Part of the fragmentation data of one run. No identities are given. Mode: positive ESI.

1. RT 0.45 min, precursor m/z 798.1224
160.076 | 100%; 161.080 | 10%; 177.102 | 10%; 622.028 | 15%

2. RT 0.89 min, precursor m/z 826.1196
188.071 | 29%; 205.095 | 9%; 622.028 | 100%; 623.032 | 12%

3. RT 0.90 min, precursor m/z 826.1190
146.059 | 4%; 188.071 | 34%; 189.074 | 5%; 205.097 | 8%; 622.029 | 100%; 623.033 | 16%

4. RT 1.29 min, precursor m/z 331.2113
80.948 | 7%; 92.060 | 4%; 105.032 | 13%; 106.033 | 5%; 145.100 | 8%; 146.994 | 4%; 149.060 | 100%; 150.059 | 5%; 159.121 | 5%; 164.023 | 4%; 190.958 | 5%; 203.078 | 4%; 228.025 | 5%; 231.114 | 5%; 240.954 | 5%; 295.197 | 6%; 329.192 | 14%; 331.211 | 29%

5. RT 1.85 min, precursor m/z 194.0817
91.028 | 4%; 91.055 | 100%; 92.057 | 8%; 107.051 | 31%; 119.003 | 5%; 125.019 | 6%; 134.039 | 4%; 135.046 | 12%; 138.959 | 5%; 163.038 | 7%; 167.074 | 4%

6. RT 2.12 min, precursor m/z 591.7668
120.081 | 61%; 126.055 | 19%; 129.104 | 21%; 144.064 | 9%; 154.051 | 18%; 166.084 | 34%; 167.088 | 10%; 168.096 | 9%; 171.079 | 27%; 183.073 | 7%; 189.086 | 100%; 191.094 | 11%; 205.097 | 8%; 213.088 | 13%; 217.082 | 55%; 226.086 | 8%; 230.146 | 16%; 243.110 | 16%; 244.092 | 14%; 342.133 | 11%; 346.121 | 10%; 372.149 | 10%; 395.191 | 8%; 400.687 | 8%; 443.194 | 9%; 447.174 | 13%; 466.195 | 10%; 469.251 | 8%; 473.710 | 9%; 474.204 | 8%; 483.222 | 8%; 487.257 | 7%; 500.245 | 9%; 566.263 | 8%; 571.278 | 8%; 573.300 | 9%

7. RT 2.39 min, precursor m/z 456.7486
112.085 | 5%; 145.099 | 5%; 155.081 | 8%; 157.097 | 100%; 158.095 | 22%; 171.114 | 18%; 172.112 | 6%; 173.093 | 10%; 175.118 | 22%; 181.097 | 23%; 183.150 | 21%; 185.092 | 68%; 186.090 | 8%; 199.108 | 17%; 211.147 | 5%; 215.115 | 15%; 232.140 | 9%; 252.134 | 12%; 252.175 | 5%; 253.093 | 6%; 269.123 | 8%; 270.146 | 6%; 280.165 | 9%; 298.178 | 5%; 308.165 | 15%; 312.129 | 12%; 329.157 | 18%; 330.159 | 4%; 340.165 | 5%; 346.184 | 7%; 356.196 | 7%; 383.166 | 7%; 384.187 | 5%; 400.192 | 5%; 417.220 | 18%; 441.216 | 6%

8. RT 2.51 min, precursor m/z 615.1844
140.066 | 5%; 175.072 | 6%; 195.074 | 5%; 228.095 | 6%; 280.091 | 6%; 301.073 | 18%; 302.078 | 7%; 323.678 | 7%; 334.884 | 6%; 335.146 | 6%; 337.053 | 7%; 337.104 | 100%; 338.108 | 25%; 375.063 | 5%; 378.758 | 5%; 395.010 | 5%; 428.937 | 7%; 429.483 | 7%; 438.986 | 5%; 447.358 | 6%; 447.435 | 5%; 463.798 | 6%; 488.226 | 7%; 514.994 | 5%; 522.983 | 5%; 596.761 | 5%

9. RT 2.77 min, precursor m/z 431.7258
104.060 | 10%; 112.089 | 12%; 113.064 | 9%; 114.091 | 21%; 114.144 | 8%; 124.110 | 9%; 141.067 | 12%; 159.113 | 100%; 160.115 | 10%; 165.002 | 8%; 169.134 | 18%; 175.120 | 49%; 187.104 | 11%; 188.079 | 14%; 196.141 | 12%; 197.126 | 25%; 201.151 | 9%; 214.156 | 35%; 216.917 | 8%; 217.133 | 11%; 224.132 | 10%; 227.103 | 8%; 228.135 | 9%; 233.096 | 38%; 242.153 | 20%; 251.115 | 12%; 261.088 | 16%; 269.122 | 18%; 270.110 | 8%; 287.145 | 23%; 299.029 | 8%; 304.158 | 12%; 306.161 | 8%; 355.179 | 9%; 359.254 | 9%; 418.182 | 16%

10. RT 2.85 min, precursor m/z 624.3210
455.986 | 3%; 475.993 | 3%; 477.989 | 5%; 540.006 | 14%; 558.018 | 4%; 622.029 | 100%

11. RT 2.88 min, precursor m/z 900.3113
136.079 | 5%; 175.119 | 6%; 187.074 | 4%; 231.063 | 4%; 246.156 | 54%; 247.159 | 5%; 279.097 | 4%; 302.100 | 5%; 346.086 | 4%; 361.185 | 5%; 399.112 | 4%; 417.124 | 18%; 509.152 | 4%; 534.188 | 4%; 552.197 | 6%; 561.298 | 11%; 580.187 | 6%; 695.219 | 6%; 696.220 | 3%; 717.198 | 4%; 824.258 | 10%; 825.257 | 6%; 840.353 | 4%; 849.344 | 23%; 849.842 | 29%; 850.343 | 17%; 850.843 | 6%; 860.335 | 100%; 860.835 | 79%; 861.335 | 36%; 861.833 | 14%; 862.344 | 4%; 874.427 | 35%; 875.430 | 22%; 876.434 | 5%

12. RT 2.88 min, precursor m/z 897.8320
141.063 | 4%; 175.122 | 6%; 187.072 | 8%; 229.131 | 4%; 231.063 | 5%; 246.156 | 52%; 251.103 | 4%; 302.097 | 11%; 346.089 | 6%; 361.184 | 8%; 399.115 | 8%; 417.127 | 23%; 418.122 | 5%; 509.154 | 5%; 510.148 | 4%; 552.194 | 13%; 561.301 | 10%; 580.192 | 7%; 677.200 | 5%; 695.215 | 9%; 717.189 | 4%; 806.252 | 5%; 824.260 | 11%; 825.267 | 4%; 849.339 | 38%; 849.842 | 45%; 850.342 | 18%; 850.848 | 6%; 860.331 | 100%; 860.832 | 71%; 861.335 | 26%; 861.834 | 10%; 862.327 | 3%; 874.426 | 56%; 875.428 | 15%; 876.441 | 4%

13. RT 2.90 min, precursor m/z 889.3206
136.076 | 12%; 159.075 | 6%; 175.118 | 7%; 185.055 | 6%; 187.071 | 15%; 231.061 | 6%; 246.158 | 38%; 251.102 | 11%; 279.103 | 8%; 302.098 | 20%; 346.089 | 14%; 361.186 | 14%; 394.123 | 11%; 399.112 | 6%; 417.125 | 47%; 437.720 | 8%; 509.152 | 13%; 534.182 | 7%; 535.171 | 9%; 552.191 | 22%; 553.201 | 7%; 561.303 | 12%; 580.187 | 7%; 695.213 | 16%; 696.227 | 5%; 777.373 | 7%; 824.255 | 20%; 825.265 | 7%; 849.341 | 46%; 849.843 | 46%; 850.349 | 19%; 850.835 | 11%; 851.364 | 7%; 874.426 | 100%; 875.432 | 38%; 876.423 | 9%

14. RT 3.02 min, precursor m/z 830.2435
136.077 | 6%; 159.076 | 12%; 187.071 | 25%; 201.123 | 9%; 205.082 | 27%; 231.059 | 8%; 302.099 | 16%; 318.167 | 6%; 417.124 | 12%; 427.186 | 7%; 509.148 | 6%; 552.188 | 6%; 580.186 | 10%; 582.207 | 9%; 629.278 | 7%; 661.180 | 6%; 718.322 | 20%; 719.324 | 10%; 740.321 | 6%; 745.741 | 10%; 746.249 | 7%; 746.739 | 7%; 754.753 | 11%; 781.261 | 8%; 781.756 | 8%; 782.278 | 19%; 782.781 | 17%; 783.283 | 6%; 790.263 | 100%; 790.766 | 73%; 791.268 | 44%; 791.770 | 10%; 793.273 | 41%; 793.774 | 26%; 794.276 | 9%; 824.257 | 12%

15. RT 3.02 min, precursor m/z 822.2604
136.074 | 38%; 141.064 | 14%; 159.077 | 35%; 187.072 | 48%; 201.124 | 21%; 203.065 | 13%; 205.081 | 100%; 229.120 | 19%; 231.061 | 24%; 302.098 | 32%; 314.135 | 20%; 346.091 | 23%; 383.155 | 27%; 394.126 | 14%; 401.172 | 15%; 417.128 | 62%; 427.178 | 18%; 496.242 | 17%; 514.253 | 14%; 535.187 | 13%; 552.192 | 27%; 553.191 | 14%; 580.188 | 19%; 611.267 | 15%; 629.277 | 34%; 630.288 | 14%; 677.196 | 12%; 695.212 | 36%; 718.325 | 75%; 719.333 | 26%; 737.750 | 12%; 740.310 | 35%; 741.310 | 26%; 782.284 | 38%; 782.785 | 32%; 783.274 | 16%

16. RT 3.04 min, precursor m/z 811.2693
136.074 | 17%; 141.065 | 32%; 159.079 | 36%; 170.046 | 27%; 171.111 | 15%; 173.127 | 34%; 187.068 | 45%; 199.107 | 15%; 203.069 | 18%; 205.082 | 100%; 206.086 | 17%; 229.114 | 14%; 231.072 | 18%; 245.075 | 20%; 251.101 | 20%; 279.097 | 18%; 286.098 | 14%; 296.121 | 26%; 302.098 | 15%; 314.134 | 48%; 328.081 | 14%; 346.092 | 27%; 383.165 | 15%; 394.125 | 31%; 401.169 | 31%; 417.120 | 31%; 418.125 | 18%; 509.154 | 17%; 514.244 | 19%; 552.187 | 22%; 629.277 | 65%; 631.194 | 18%; 695.227 | 44%; 718.325 | 87%; 719.324 | 28%; 771.253 | 14%

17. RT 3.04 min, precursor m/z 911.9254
129.102 | 6%; 175.117 | 6%; 199.072 | 8%; 215.104 | 5%; 216.101 | 3%; 231.100 | 5%; 243.097 | 20%; 244.131 | 6%; 245.079 | 4%; 245.134 | 3%; 282.110 | 4%; 300.109 | 4%; 326.137 | 5%; 344.143 | 7%; 346.124 | 3%; 429.161 | 5%; 445.250 | 11%; 455.177 | 4%; 473.186 | 5%; 574.293 | 5%; 588.217 | 4%; 589.208 | 4%; 618.315 | 5%; 661.325 | 7%; 662.321 | 4%; 773.333 | 5%; 790.888 | 7%; 791.877 | 3%; 889.914 | 18%; 890.416 | 17%; 890.917 | 10%; 891.423 | 5%; 902.376 | 5%; 902.924 | 4%; 903.407 | 3%; 911.928 | 100%

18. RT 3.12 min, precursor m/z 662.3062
115.050 | 18%; 118.088 | 58%; 120.082 | 26%; 129.102 | 79%; 157.097 | 13%; 169.057 | 11%; 172.070 | 12%; 175.108 | 100%; 187.073 | 13%; 199.072 | 21%; 217.083 | 17%; 226.090 | 11%; 226.122 | 11%; 227.064 | 11%; 232.129 | 30%; 243.146 | 11%; 244.089 | 11%; 255.106 | 20%; 261.159 | 13%; 271.138 | 29%; 274.102 | 22%; 289.149 | 40%; 334.141 | 18%; 354.179 | 15%; 355.162 | 11%; 400.182 | 12%; 412.182 | 36%; 418.194 | 12%; 430.190 | 13%; 505.227 | 32%; 531.240 | 12%; 541.225 | 21%; 542.226 | 10%; 559.237 | 35%; 575.319 | 11%; 662.309 | 12%

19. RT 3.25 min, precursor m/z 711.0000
133.061 | 11%; 141.104 | 15%; 169.097 | 29%; 175.119 | 17%; 185.091 | 20%; 187.108 | 22%; 201.125 | 15%; 203.068 | 19%; 213.088 | 22%; 215.103 | 61%; 217.078 | 12%; 240.135 | 33%; 244.093 | 14%; 259.141 | 20%; 276.165 | 34%; 309.159 | 10%; 314.169 | 12%; 316.150 | 12%; 331.124 | 12%; 355.161 | 100%; 356.164 | 16%; 429.162 | 14%; 451.698 | 12%; 454.230 | 15%; 460.700 | 85%; 461.202 | 27%; 468.244 | 25%; 492.240 | 60%; 493.240 | 13%; 607.272 | 15%; 668.322 | 12%; 670.307 | 22%; 682.338 | 11%; 687.329 | 11%; 708.314 | 43%; 709.320 | 12%

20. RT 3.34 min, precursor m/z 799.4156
141.105 | 15%; 142.059 | 4%; 159.073 | 4%; 169.097 | 25%; 170.102 | 6%; 215.101 | 8%; 240.134 | 43%; 247.134 | 4%; 296.160 | 6%; 311.213 | 4%; 312.210 | 7%; 314.174 | 14%; 319.163 | 5%; 340.126 | 4%; 355.161 | 44%; 356.156 | 7%; 357.161 | 4%; 408.221 | 9%; 426.869 | 4%; 454.231 | 16%; 468.242 | 5%; 482.259 | 6%; 486.256 | 100%; 487.261 | 27%; 532.664 | 4%; 547.174 | 4%; 553.294 | 7%; 554.293 | 7%; 585.349 | 7%; 586.339 | 4%; 599.050 | 4%; 668.315 | 9%; 781.394 | 4%; 782.411 | 6%; 788.372 | 4%; 799.414 | 14%

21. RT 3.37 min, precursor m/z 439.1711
110.073 | 4%; 116.964 | 4%; 159.019 | 4%; 159.093 | 4%; 167.083 | 3%; 169.092 | 4%; 178.137 | 3%; 213.130 | 4%; 216.063 | 3%; 239.042 | 4%; 249.053 | 4%; 257.194 | 4%; 268.172 | 3%; 290.093 | 4%; 290.976 | 4%; 300.107 | 3%; 300.996 | 4%; 311.000 | 4%; 313.932 | 3%; 317.102 | 4%; 321.829 | 3%; 341.834 | 3%; 347.002 | 3%; 355.214 | 5%; 366.675 | 5%; 389.076 | 4%; 403.185 | 13%; 404.197 | 4%; 404.956 | 4%; 439.172 | 100%

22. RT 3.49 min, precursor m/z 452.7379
112.087 | 22%; 117.068 | 9%; 120.078 | 57%; 126.054 | 12%; 137.067 | 11%; 140.086 | 17%; 155.081 | 17%; 157.106 | 14%; 165.084 | 9%; 166.084 | 11%; 167.120 | 28%; 177.104 | 11%; 192.116 | 22%; 195.109 | 17%; 196.120 | 19%; 205.093 | 11%; 209.138 | 30%; 237.129 | 33%; 252.131 | 13%; 254.162 | 28%; 263.138 | 100%; 264.141 | 47%; 274.154 | 11%; 302.153 | 9%; 316.166 | 9%; 319.176 | 9%; 350.172 | 16%; 361.192 | 32%; 363.212 | 15%; 370.200 | 15%; 371.211 | 13%; 380.238 | 28%; 399.207 | 18%; 408.235 | 65%; 416.226 | 10%; 440.234 | 16%

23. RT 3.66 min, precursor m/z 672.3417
105.067 | 19%; 159.089 | 11%; 160.094 | 5%; 171.075 | 8%; 173.090 | 7%; 175.119 | 13%; 181.061 | 6%; 188.101 | 12%; 198.085 | 9%; 199.073 | 10%; 199.114 | 5%; 201.086 | 6%; 214.157 | 8%; 216.098 | 100%; 217.102 | 8%; 225.124 | 10%; 227.102 | 18%; 230.112 | 6%; 242.148 | 24%; 266.107 | 5%; 298.160 | 10%; 306.154 | 18%; 324.153 | 17%; 329.143 | 7%; 329.180 | 12%; 330.146 | 6%; 353.178 | 7%; 371.193 | 11%; 409.175 | 8%; 424.736 | 8%; 510.232 | 6%; 541.264 | 8%; 630.816 | 11%; 631.319 | 11%; 638.334 | 6%; 649.338 | 7%

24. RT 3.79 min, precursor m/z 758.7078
86.099 | 6%; 105.067 | 20%; 129.100 | 8%; 181.061 | 15%; 182.064 | 7%; 214.158 | 7%; 216.097 | 100%; 227.107 | 12%; 230.109 | 10%; 242.148 | 22%; 246.119 | 7%; 258.108 | 9%; 280.135 | 6%; 284.127 | 12%; 311.138 | 8%; 312.111 | 6%; 324.156 | 14%; 329.147 | 11%; 329.184 | 12%; 330.187 | 7%; 346.209 | 13%; 371.195 | 11%; 434.220 | 6%; 474.205 | 7%; 482.236 | 7%; 555.274 | 7%; 565.252 | 9%; 594.311 | 7%; 638.323 | 11%; 639.324 | 10%; 643.978 | 9%; 658.320 | 9%; 670.357 | 7%; 694.284 | 7%; 695.332 | 6%; 696.319 | 9%

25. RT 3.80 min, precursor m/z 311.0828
92.050 | 5%; 108.045 | 39%; 127.049 | 4%; 141.053 | 6%; 154.062 | 14%; 155.069 | 4%; 156.012 | 20%; 156.077 | 100%; 157.012 | 3%; 157.079 | 11%; 173.058 | 10%; 218.022 | 19%; 230.081 | 11%; 236.035 | 3%; 245.104 | 19%; 311.079 | 20%

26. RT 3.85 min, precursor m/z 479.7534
86.095 | 12%; 127.051 | 17%; 132.079 | 18%; 132.100 | 20%; 141.102 | 54%; 159.091 | 100%; 160.094 | 18%; 170.059 | 32%; 172.078 | 14%; 181.060 | 12%; 183.112 | 20%; 187.086 | 23%; 195.112 | 11%; 199.179 | 12%; 216.103 | 29%; 224.063 | 14%; 227.152 | 26%; 240.129 | 15%; 272.177 | 41%; 285.155 | 14%; 286.118 | 14%; 288.132 | 12%; 296.087 | 14%; 299.106 | 12%; 300.172 | 23%; 301.109 | 19%; 301.172 | 11%; 316.134 | 17%; 326.110 | 16%; 335.100 | 23%; 352.125 | 14%; 352.178 | 19%; 370.129 | 13%; 397.189 | 11%; 429.217 | 13%; 430.167 | 14%

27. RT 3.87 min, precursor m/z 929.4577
164.034 | 9%; 213.087 | 9%; 215.142 | 13%; 216.097 | 100%; 217.101 | 10%; 231.095 | 20%; 242.152 | 15%; 258.107 | 17%; 261.097 | 9%; 272.172 | 9%; 324.157 | 14%; 329.144 | 19%; 329.181 | 36%; 330.147 | 12%; 371.193 | 13%; 380.133 | 9%; 400.224 | 14%; 429.246 | 15%; 440.211 | 11%; 442.227 | 17%; 457.247 | 10%; 527.216 | 13%; 529.265 | 10%; 569.258 | 11%; 586.282 | 22%; 638.338 | 12%; 639.320 | 17%; 640.306 | 15%; 657.318 | 44%; 658.327 | 15%; 683.360 | 10%; 692.352 | 12%; 709.360 | 13%; 822.464 | 13%; 854.932 | 10%; 929.458 | 38%

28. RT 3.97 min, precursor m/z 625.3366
477.989 | 5%; 540.006 | 12%; 541.008 | 3%; 558.016 | 4%; 622.029 | 100%; 623.033 | 31%; 625.336 | 7%

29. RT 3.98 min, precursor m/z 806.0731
155.085 | 23%; 175.121 | 17%; 187.142 | 41%; 197.129 | 12%; 212.101 | 16%; 215.141 | 55%; 243.134 | 13%; 308.160 | 8%; 344.180 | 100%; 385.138 | 12%; 387.144 | 9%; 412.219 | 9%; 426.154 | 8%; 429.267 | 9%; 437.136 | 9%; 444.174 | 59%; 445.174 | 10%; 457.263 | 34%; 458.271 | 10%; 474.305 | 8%; 546.771 | 58%; 547.266 | 37%; 547.769 | 8%; 556.260 | 10%; 596.295 | 10%; 610.248 | 8%; 633.836 | 7%; 655.267 | 30%; 656.275 | 11%; 670.589 | 7%; 708.409 | 18%; 709.402 | 10%; 740.351 | 12%; 768.356 | 37%; 769.361 | 17%; 780.150 | 8%

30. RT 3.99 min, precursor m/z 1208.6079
175.120 | 9%; 187.145 | 21%; 215.139 | 40%; 216.145 | 9%; 310.207 | 6%; 325.190 | 7%; 344.183 | 100%; 345.187 | 24%; 429.271 | 7%; 444.176 | 28%; 445.175 | 10%; 447.181 | 6%; 457.273 | 10%; 561.331 | 7%; 698.378 | 10%; 708.407 | 10%; 768.358 | 6%; 808.382 | 7%; 867.412 | 13%; 868.428 | 10%; 880.443 | 11%; 881.453 | 13%; 954.055 | 10%; 979.975 | 40%; 980.468 | 25%; 980.953 | 9%; 981.476 | 7%; 1036.531 | 7%; 1037.019 | 7%; 1092.526 | 41%; 1093.545 | 21%; 1094.567 | 9%; 1117.566 | 7%; 1191.594 | 9%; 1192.595 | 6%; 1208.609 | 51%

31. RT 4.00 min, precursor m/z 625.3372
475.994 | 5%; 477.991 | 6%; 540.006 | 12%; 541.008 | 4%; 558.018 | 3%; 622.028 | 100%; 623.030 | 34%

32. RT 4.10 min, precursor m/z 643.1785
184.075 | 6%; 274.955 | 4%; 487.567 | 3%; 569.217 | 6%; 572.253 | 3%; 605.210 | 5%; 606.212 | 4%; 607.211 | 6%; 641.185 | 100%; 641.290 | 4%; 643.184 | 85%

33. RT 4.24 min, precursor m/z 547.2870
101.069 | 44%; 129.058 | 43%; 141.066 | 39%; 159.090 | 66%; 180.063 | 45%; 183.148 | 39%; 202.125 | 37%; 211.148 | 37%; 224.162 | 42%; 236.008 | 56%; 255.100 | 59%; 278.924 | 40%; 279.164 | 39%; 280.986 | 39%; 281.971 | 46%; 293.180 | 45%; 298.146 | 38%; 318.868 | 67%; 322.903 | 37%; 324.205 | 40%; 357.132 | 44%; 363.008 | 41%; 373.201 | 51%; 385.078 | 51%; 387.006 | 39%; 403.171 | 64%; 405.241 | 40%; 418.922 | 37%; 489.183 | 47%; 490.771 | 40%; 494.006 | 100%; 503.310 | 36%; 512.006 | 42%

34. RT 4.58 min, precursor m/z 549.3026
112.110 | 27%; 112.137 | 8%; 113.122 | 10%; 130.064 | 7%; 132.101 | 9%; 159.093 | 44%; 160.092 | 9%; 170.061 | 13%; 178.982 | 8%; 183.110 | 7%; 184.075 | 27%; 216.102 | 11%; 224.066 | 10%; 225.197 | 100%; 226.091 | 7%; 226.200 | 28%; 240.137 | 12%; 245.182 | 9%; 253.191 | 83%; 254.196 | 13%; 255.201 | 7%; 269.090 | 7%; 288.136 | 8%; 298.197 | 8%; 299.102 | 7%; 316.128 | 12%; 326.189 | 11%; 387.187 | 7%; 413.143 | 7%; 439.271 | 16%; 440.275 | 8%; 444.716 | 7%; 452.247 | 9%; 487.182 | 9%; 539.207 | 7%; 547.169 | 8%

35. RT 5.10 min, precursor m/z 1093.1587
86.098 | 13%; 120.081 | 85%; 129.102 | 33%; 173.127 | 14%; 183.074 | 16%; 200.137 | 13%; 204.083 | 19%; 213.086 | 18%; 214.090 | 17%; 228.133 | 18%; 240.136 | 19%; 258.143 | 77%; 259.149 | 28%; 261.161 | 13%; 270.109 | 34%; 297.191 | 17%; 298.099 | 23%; 355.125 | 41%; 359.169 | 14%; 385.130 | 17%; 409.189 | 17%; 426.228 | 53%; 427.232 | 19%; 472.190 | 12%; 549.186 | 26%; 550.197 | 15%; 554.326 | 31%; 567.204 | 100%; 568.206 | 22%; 569.207 | 15%; 683.367 | 25%; 698.244 | 15%; 812.414 | 43%; 813.416 | 21%; 1039.536 | 33%; 1040.535 | 23%

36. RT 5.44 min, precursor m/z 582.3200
86.097 | 5%; 104.108 | 17%; 115.045 | 3%; 125.005 | 5%; 181.026 | 3%; 184.073 | 100%; 185.079 | 6%; 523.246 | 6%; 564.299 | 3%; 582.318 | 20%

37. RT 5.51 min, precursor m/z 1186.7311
120.080 | 21%; 201.123 | 24%; 226.083 | 23%; 228.136 | 24%; 240.134 | 19%; 243.110 | 57%; 254.149 | 34%; 273.122 | 22%; 361.184 | 96%; 362.186 | 30%; 372.155 | 31%; 386.205 | 27%; 464.679 | 22%; 473.695 | 42%; 474.269 | 74%; 475.271 | 21%; 509.210 | 73%; 509.713 | 39%; 565.751 | 68%; 566.254 | 38%; 587.353 | 52%; 622.294 | 37%; 688.402 | 98%; 689.402 | 44%; 692.336 | 19%; 741.856 | 33%; 742.358 | 33%; 801.477 | 100%; 802.488 | 34%; 833.280 | 31%; 914.559 | 24%; 915.569 | 20%; 1000.365 | 20%; 1017.422 | 30%; 1018.401 | 26%; 1130.488 | 28%

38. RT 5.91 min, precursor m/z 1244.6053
86.098 | 16%; 104.109 | 13%; 120.082 | 73%; 129.103 | 20%; 136.077 | 16%; 201.125 | 16%; 204.088 | 17%; 213.084 | 21%; 258.146 | 100%; 260.107 | 14%; 270.111 | 26%; 283.147 | 14%; 298.102 | 40%; 355.126 | 27%; 359.171 | 15%; 366.143 | 13%; 385.128 | 35%; 406.171 | 16%; 426.230 | 28%; 444.182 | 15%; 472.191 | 14%; 503.194 | 18%; 549.191 | 36%; 554.333 | 19%; 567.201 | 93%; 568.208 | 34%; 577.291 | 13%; 622.240 | 13%; 683.372 | 38%; 698.249 | 33%; 812.419 | 23%; 826.317 | 13%; 1039.563 | 24%; 1040.550 | 16%; 1170.575 | 13%; 1172.608 | 12%

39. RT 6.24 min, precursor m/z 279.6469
86.095 | 10%; 98.985 | 13%; 104.109 | 14%; 110.975 | 6%; 118.921 | 14%; 118.959 | 6%; 125.000 | 45%; 128.986 | 15%; 136.932 | 39%; 149.003 | 6%; 149.129 | 6%; 154.942 | 28%; 165.005 | 12%; 166.063 | 14%; 167.019 | 15%; 167.077 | 6%; 172.950 | 30%; 180.956 | 14%; 181.028 | 21%; 184.073 | 88%; 189.044 | 9%; 190.962 | 100%; 191.111 | 6%; 192.957 | 18%; 197.089 | 9%; 198.968 | 16%; 203.056 | 6%; 208.973 | 15%; 210.967 | 17%; 216.978 | 52%; 228.974 | 14%; 234.989 | 7%; 240.098 | 21%; 249.039 | 7%; 257.104 | 8%; 259.122 | 6%

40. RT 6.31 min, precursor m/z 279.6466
81.073 | 5%; 91.057 | 6%; 95.089 | 7%; 98.986 | 6%; 104.107 | 33%; 112.992 | 10%; 118.922 | 20%; 125.000 | 34%; 131.001 | 11%; 136.931 | 25%; 149.011 | 21%; 154.940 | 18%; 162.947 | 25%; 163.017 | 6%; 166.060 | 5%; 167.023 | 14%; 172.953 | 24%; 180.957 | 25%; 184.073 | 100%; 185.077 | 11%; 190.963 | 71%; 192.957 | 19%; 198.967 | 26%; 208.973 | 10%; 210.971 | 14%; 214.966 | 8%; 216.979 | 81%; 226.012 | 5%; 228.978 | 23%; 234.987 | 11%; 236.981 | 5%; 239.098 | 5%; 240.102 | 7%; 244.026 | 5%; 246.989 | 12%; 258.046 | 6%

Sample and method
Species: Mus musculus
Instrument: impact
Health: colorectal cancer
Material: caecum tissue
Method: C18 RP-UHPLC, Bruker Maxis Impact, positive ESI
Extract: methanol-water (1:1)
Study: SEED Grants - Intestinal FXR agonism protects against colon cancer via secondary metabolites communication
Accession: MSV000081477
